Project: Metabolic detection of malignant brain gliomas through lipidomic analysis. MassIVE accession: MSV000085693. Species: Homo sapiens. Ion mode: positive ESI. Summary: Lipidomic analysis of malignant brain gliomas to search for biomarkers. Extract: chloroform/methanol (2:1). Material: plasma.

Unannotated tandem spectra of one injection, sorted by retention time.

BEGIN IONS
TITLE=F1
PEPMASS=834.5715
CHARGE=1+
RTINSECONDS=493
59.0611 2
60.0816 4
86.0970 19
125.0000 11
184.0733 100
185.0767 4
520.3406 4
END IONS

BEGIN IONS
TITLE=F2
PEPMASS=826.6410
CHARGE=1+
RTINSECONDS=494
59.0612 3
60.0816 3
86.0970 15
125.0000 8
184.0733 100
185.0770 3
387.2886 2
768.5894 13
769.5965 4
END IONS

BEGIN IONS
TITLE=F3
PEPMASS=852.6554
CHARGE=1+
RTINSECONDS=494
60.0816 3
86.0970 15
125.0000 9
184.0733 100
185.0769 4
794.6055 10
795.6097 4
END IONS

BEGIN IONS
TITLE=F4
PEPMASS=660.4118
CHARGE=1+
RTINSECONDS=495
59.0612 100
184.0741 3
252.2330 5
512.4442 12
526.4382 18
527.4431 5
584.3984 5
588.4603 4
660.4131 67
END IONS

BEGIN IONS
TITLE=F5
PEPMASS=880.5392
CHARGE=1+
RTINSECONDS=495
86.0970 18
125.0000 11
184.0733 100
185.0770 6
END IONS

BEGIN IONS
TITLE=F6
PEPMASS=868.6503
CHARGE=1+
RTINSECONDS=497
86.0970 15
125.0000 10
184.0733 100
185.0768 4
810.6006 15
811.6041 5
END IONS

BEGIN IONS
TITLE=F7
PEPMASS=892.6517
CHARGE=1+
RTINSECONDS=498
86.0970 17
125.0000 10
184.0732 100
185.0766 3
834.5992 19
835.6024 7
END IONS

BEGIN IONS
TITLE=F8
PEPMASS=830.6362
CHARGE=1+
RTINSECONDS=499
60.0816 3
86.0970 15
125.0000 9
184.0733 100
185.0773 3
772.5847 11
773.5867 4
END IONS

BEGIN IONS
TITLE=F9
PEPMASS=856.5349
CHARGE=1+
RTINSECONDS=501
60.0815 3
71.0737 2
86.0970 25
124.9999 12
146.9818 9
184.0733 100
185.0771 3
673.5158 4
797.5070 4
END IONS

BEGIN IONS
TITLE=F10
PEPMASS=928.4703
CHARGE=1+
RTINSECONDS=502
86.0970 22
98.9847 2
125.0000 13
184.0733 100
185.0772 5
928.4722 13
END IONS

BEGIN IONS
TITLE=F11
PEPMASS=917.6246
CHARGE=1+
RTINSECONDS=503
86.0970 18
104.1074 2
125.0000 11
184.0733 100
185.0769 4
858.5377 3
859.5414 3
917.6283 5
END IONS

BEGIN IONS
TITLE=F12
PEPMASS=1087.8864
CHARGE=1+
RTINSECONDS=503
78.0111 2
81.0706 3
85.1018 2
95.0861 5
109.1014 2
184.0729 4
280.2636 3
316.2398 5
334.2505 63
335.2539 6
544.4492 100
545.4528 19
END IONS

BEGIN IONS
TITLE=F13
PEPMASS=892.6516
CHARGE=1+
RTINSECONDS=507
86.0970 19
125.0000 11
184.0733 100
185.0770 3
834.6000 18
835.6031 7
END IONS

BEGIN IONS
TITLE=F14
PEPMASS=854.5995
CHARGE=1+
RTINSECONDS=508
60.0816 3
86.0970 17
125.0000 9
184.0733 100
185.0770 3
854.6033 14
END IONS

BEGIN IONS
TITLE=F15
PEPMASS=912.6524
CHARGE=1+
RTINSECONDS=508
86.0970 17
125.0000 10
184.0733 100
185.0770 3
854.6031 24
855.6064 9
END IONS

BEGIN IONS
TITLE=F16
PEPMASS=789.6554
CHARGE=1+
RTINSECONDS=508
59.0612 4
60.0816 3
86.0970 15
125.0000 8
184.0733 100
185.0768 4
731.6056 12
732.6085 4
END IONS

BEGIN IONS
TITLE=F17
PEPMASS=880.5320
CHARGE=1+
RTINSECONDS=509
71.0736 2
86.0970 23
124.9999 11
146.9818 7
184.0733 100
185.0767 4
880.5297 9
END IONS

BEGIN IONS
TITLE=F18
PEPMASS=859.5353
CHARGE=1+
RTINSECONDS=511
60.0816 4
86.0970 22
125.0000 12
184.0734 100
185.0770 12
186.0780 5
859.5285 4
END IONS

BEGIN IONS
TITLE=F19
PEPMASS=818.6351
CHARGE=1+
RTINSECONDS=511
60.0816 4
86.0970 17
125.0000 8
184.0733 100
185.0770 3
760.5844 19
761.5879 6
END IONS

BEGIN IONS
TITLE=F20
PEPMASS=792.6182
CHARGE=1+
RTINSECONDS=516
60.0816 3
86.0970 17
125.0000 8
184.0734 100
185.0771 3
337.2730 3
734.5699 19
735.5746 3
END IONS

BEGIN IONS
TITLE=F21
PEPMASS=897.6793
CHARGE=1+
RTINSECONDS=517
86.0971 16
124.9999 10
184.0734 100
185.0770 4
897.6807 5
END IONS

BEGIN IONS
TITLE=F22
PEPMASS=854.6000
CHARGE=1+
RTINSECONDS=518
60.0815 3
86.0970 17
125.0000 10
184.0734 100
185.0775 2
854.6036 13
END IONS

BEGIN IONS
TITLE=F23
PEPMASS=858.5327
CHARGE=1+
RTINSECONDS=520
60.0816 3
86.0970 20
104.1073 2
125.0000 12
184.0733 100
185.0770 7
858.5325 7
END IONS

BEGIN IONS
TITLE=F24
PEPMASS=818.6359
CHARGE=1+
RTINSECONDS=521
60.0816 3
86.0970 17
125.0000 8
184.0733 100
185.0767 3
760.5854 19
761.5875 7
END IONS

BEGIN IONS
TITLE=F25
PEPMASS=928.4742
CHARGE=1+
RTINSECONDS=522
86.0970 22
124.9999 14
184.0733 100
185.0768 6
928.4733 11
END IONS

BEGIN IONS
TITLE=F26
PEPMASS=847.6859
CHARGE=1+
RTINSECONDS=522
60.0815 3
86.0970 24
124.9999 11
184.0733 100
185.0768 6
760.5816 11
761.5916 4
END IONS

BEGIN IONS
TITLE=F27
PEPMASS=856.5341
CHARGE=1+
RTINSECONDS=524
60.0815 4
86.0970 19
125.0000 12
184.0733 100
185.0767 5
856.5342 7
END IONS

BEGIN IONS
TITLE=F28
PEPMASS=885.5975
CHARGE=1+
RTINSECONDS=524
86.0970 17
125.0000 10
184.0733 100
185.0770 5
666.5573 2
702.5350 2
885.5903 3
END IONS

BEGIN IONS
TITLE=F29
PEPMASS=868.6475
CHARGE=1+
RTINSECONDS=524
86.0970 16
125.0000 9
184.0733 100
185.0769 3
810.6006 16
811.6032 6
END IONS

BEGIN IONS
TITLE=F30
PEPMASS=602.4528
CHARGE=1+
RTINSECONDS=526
57.0707 3
59.0611 2
67.0549 3
69.0705 3
71.0862 4
81.0704 4
84.0814 3
95.0859 4
224.2371 4
252.2320 7
262.2534 3
280.2641 3
316.2402 17
374.2451 5
392.2560 13
526.4386 100
527.4421 23
602.4580 6
END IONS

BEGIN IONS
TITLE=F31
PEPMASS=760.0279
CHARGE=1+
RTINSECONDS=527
60.0816 3
86.0970 18
125.0000 10
184.0733 100
END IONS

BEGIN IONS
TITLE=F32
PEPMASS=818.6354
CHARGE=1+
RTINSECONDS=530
60.0815 3
86.0970 17
125.0000 9
184.0733 100
185.0769 3
760.5850 16
761.5889 6
END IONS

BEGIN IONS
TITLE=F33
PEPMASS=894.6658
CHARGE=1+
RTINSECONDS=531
86.0970 21
124.9999 11
184.0734 100
185.0772 3
836.6160 14
837.6188 4
END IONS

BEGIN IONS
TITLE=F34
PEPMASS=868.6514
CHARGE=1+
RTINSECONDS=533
86.0970 16
125.0000 10
184.0733 100
185.0770 3
810.6007 15
811.6027 5
END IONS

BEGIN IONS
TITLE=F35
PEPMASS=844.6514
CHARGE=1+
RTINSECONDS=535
60.0816 3
86.0970 16
125.0000 9
184.0734 100
185.0768 3
786.6007 19
787.6033 7
END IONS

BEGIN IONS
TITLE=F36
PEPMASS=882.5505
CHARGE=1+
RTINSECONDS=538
71.0737 2
86.0970 19
125.0000 12
184.0734 100
185.0769 5
882.5467 7
END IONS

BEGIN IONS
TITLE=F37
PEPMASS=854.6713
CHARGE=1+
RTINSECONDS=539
60.0815 4
86.0971 17
125.0001 10
184.0733 100
185.0773 3
796.6215 7
797.6185 2
END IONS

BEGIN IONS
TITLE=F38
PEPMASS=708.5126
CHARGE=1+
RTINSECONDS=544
57.0707 15
251.0483 3
327.0780 37
328.0818 2
383.1405 51
384.1436 7
439.2031 54
440.2063 10
495.2658 100
496.2695 22
551.3292 45
552.3323 13
607.3911 30
608.3963 9
663.4536 85
664.4577 27
708.5107 10
END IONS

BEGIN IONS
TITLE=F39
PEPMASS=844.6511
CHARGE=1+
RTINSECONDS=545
60.0816 3
86.0970 16
125.0000 8
184.0733 100
185.0768 3
786.6002 16
787.6032 6
END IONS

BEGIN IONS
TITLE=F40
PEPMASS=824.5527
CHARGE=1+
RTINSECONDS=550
60.0815 5
71.0736 3
86.0970 31
124.9998 11
162.9554 9
184.0734 100
185.0773 7
765.4832 5
824.5492 16
END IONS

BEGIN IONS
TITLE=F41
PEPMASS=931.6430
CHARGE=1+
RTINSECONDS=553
86.0970 19
104.1074 3
125.0000 11
184.0734 100
185.0767 4
931.6477 7
END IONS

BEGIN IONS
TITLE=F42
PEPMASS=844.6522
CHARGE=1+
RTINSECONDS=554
60.0815 3
86.0970 14
124.9999 8
184.0733 100
185.0770 3
786.6002 19
787.6047 6
END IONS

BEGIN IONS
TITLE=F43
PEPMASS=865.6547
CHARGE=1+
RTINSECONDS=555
60.0815 3
86.0970 17
125.0001 10
146.9818 3
184.0734 100
185.0769 5
202.1235 2
808.5760 2
865.6617 4
END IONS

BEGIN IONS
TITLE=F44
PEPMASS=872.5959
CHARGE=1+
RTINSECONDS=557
86.0969 19
125.0000 10
184.0734 100
185.0773 6
813.6221 2
END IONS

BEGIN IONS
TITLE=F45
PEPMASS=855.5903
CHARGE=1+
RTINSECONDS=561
60.0816 3
86.0970 17
125.0000 11
184.0733 100
185.0769 4
796.6226 3
797.6268 3
855.5899 3
END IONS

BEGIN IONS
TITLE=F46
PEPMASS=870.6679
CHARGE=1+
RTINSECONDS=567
86.0970 17
125.0000 8
184.0733 100
185.0770 3
812.6154 18
813.6182 5
END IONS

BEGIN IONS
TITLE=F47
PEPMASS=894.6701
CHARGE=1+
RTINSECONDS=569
86.0970 16
125.0000 8
184.0734 100
185.0769 3
836.6149 20
837.6186 8
END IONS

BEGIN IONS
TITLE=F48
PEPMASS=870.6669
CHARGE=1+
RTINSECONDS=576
86.0970 15
125.0000 8
184.0734 100
185.0767 3
812.6164 19
813.6176 5
END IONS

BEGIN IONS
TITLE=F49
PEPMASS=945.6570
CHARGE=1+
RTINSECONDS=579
86.0970 18
125.0000 12
184.0734 100
185.0771 2
945.6589 8
END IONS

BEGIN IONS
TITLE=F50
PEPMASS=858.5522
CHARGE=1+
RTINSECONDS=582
60.0815 3
86.0970 21
125.0000 10
184.0733 100
185.0769 4
800.6152 3
858.5535 11
END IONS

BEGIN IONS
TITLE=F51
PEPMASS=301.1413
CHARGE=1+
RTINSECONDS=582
77.0754 1
91.9362 5
102.0917 2
104.8990 1
106.0655 7
164.9198 2
191.0578 2
301.1413 100
END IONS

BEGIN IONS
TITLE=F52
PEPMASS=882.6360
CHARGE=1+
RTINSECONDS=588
86.0970 17
125.0000 10
184.0733 100
185.0771 3
882.6364 10
END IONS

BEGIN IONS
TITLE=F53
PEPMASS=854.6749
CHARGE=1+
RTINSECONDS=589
60.0815 3
86.0971 16
104.1074 2
125.0000 9
184.0734 100
185.0768 3
796.6208 16
797.6245 5
END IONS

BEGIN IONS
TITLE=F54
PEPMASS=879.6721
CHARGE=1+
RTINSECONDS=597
86.0970 18
125.0000 10
184.0734 100
185.0770 2
879.6727 5
END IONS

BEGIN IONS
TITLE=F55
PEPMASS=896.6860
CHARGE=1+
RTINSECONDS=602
86.0970 16
104.1074 2
125.0000 7
184.0734 100
185.0766 5
838.6317 18
839.6332 9
END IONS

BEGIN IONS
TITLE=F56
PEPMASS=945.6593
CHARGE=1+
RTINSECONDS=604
71.0736 2
86.0970 19
125.0000 12
184.0734 100
185.0764 2
945.6594 7
END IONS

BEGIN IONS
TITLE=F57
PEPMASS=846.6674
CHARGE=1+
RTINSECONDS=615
59.0612 2
60.0816 3
86.0970 17
125.0001 9
184.0734 100
185.0770 3
788.6165 18
789.6188 5
END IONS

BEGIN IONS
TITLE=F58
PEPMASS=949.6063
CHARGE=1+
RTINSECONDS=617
86.0970 18
125.0000 12
184.0734 100
185.0768 3
949.5959 6
END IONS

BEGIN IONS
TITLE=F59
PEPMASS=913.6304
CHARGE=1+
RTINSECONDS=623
86.0970 15
104.1074 2
125.0000 10
184.0733 100
185.0769 3
694.5900 3
730.5652 2
913.6324 4
END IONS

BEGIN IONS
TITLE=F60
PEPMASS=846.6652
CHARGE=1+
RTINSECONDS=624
60.0816 3
86.0970 14
125.0000 8
184.0733 100
185.0770 2
788.6161 19
789.6193 6
END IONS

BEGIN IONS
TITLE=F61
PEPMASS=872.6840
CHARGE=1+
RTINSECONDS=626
86.0970 17
104.1074 2
125.0000 10
184.0733 100
185.0771 8
186.0779 3
813.6744 2
814.6315 11
815.6329 3
END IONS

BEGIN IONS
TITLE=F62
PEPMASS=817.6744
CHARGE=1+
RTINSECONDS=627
59.0612 3
60.0816 4
86.0970 20
87.1003 3
125.0000 12
184.0734 100
185.0769 18
186.0778 8
END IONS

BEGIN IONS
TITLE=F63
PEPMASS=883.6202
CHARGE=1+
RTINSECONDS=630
86.0970 17
125.0000 10
184.0733 100
185.0767 3
883.6210 5
END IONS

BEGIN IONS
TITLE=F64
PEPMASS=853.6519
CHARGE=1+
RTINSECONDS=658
60.0816 3
86.0970 17
124.9999 10
184.0732 100
185.0768 3
853.6617 5
END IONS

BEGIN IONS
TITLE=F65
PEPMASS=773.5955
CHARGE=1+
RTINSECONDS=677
59.0612 100
60.0644 5
81.0705 5
95.0861 5
97.1015 2
107.0858 2
109.1015 3
123.1171 2
135.1170 2
147.1172 4
161.1324 4
184.0732 13
279.2325 3
367.3361 3
369.3515 20
370.3549 8
END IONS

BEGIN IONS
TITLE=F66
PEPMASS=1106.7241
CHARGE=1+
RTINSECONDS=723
81.0727 47
93.0729 16
95.0885 53
109.1043 35
121.1045 17
123.1202 15
133.1046 15
184.0777 26
263.2421 28
671.4580 17
709.4310 40
735.5096 25
737.5108 24
739.4588 41
740.4622 35
741.4589 100
742.4612 29
1106.7186 40
END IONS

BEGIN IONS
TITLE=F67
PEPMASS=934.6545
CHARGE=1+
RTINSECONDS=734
81.0706 2
88.1127 100
89.1159 3
95.0861 3
321.2402 5
615.4959 2
641.5110 3
897.7515 8
898.7541 7
END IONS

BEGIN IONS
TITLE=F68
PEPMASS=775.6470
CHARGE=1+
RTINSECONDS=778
59.0612 100
60.0645 3
81.0705 3
88.1127 4
95.0861 3
159.1168 3
184.0736 4
303.2300 4
399.3625 15
400.3655 6
701.5862 2
END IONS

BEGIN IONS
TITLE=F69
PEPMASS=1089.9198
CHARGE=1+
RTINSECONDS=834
88.1132 2
91.9286 1
93.0709 1
95.0867 2
109.1019 1
147.1176 2
184.0744 3
370.3578 1
721.5738 48
722.5792 11
1089.9182 100
END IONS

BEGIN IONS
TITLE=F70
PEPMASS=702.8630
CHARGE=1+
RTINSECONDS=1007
73.0291 3
73.9005 2
80.9482 3
89.0603 4
90.9771 90
105.0641 3
133.0859 3
158.9639 71
177.0221 3
226.9512 100
240.9680 5
291.2222 3
294.9389 5
315.8443 4
321.7624 3
362.9236 27
430.9134 35
544.8406 3
END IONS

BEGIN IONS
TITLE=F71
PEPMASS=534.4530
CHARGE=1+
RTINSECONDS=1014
59.0610 2
88.1126 100
534.4544 10
END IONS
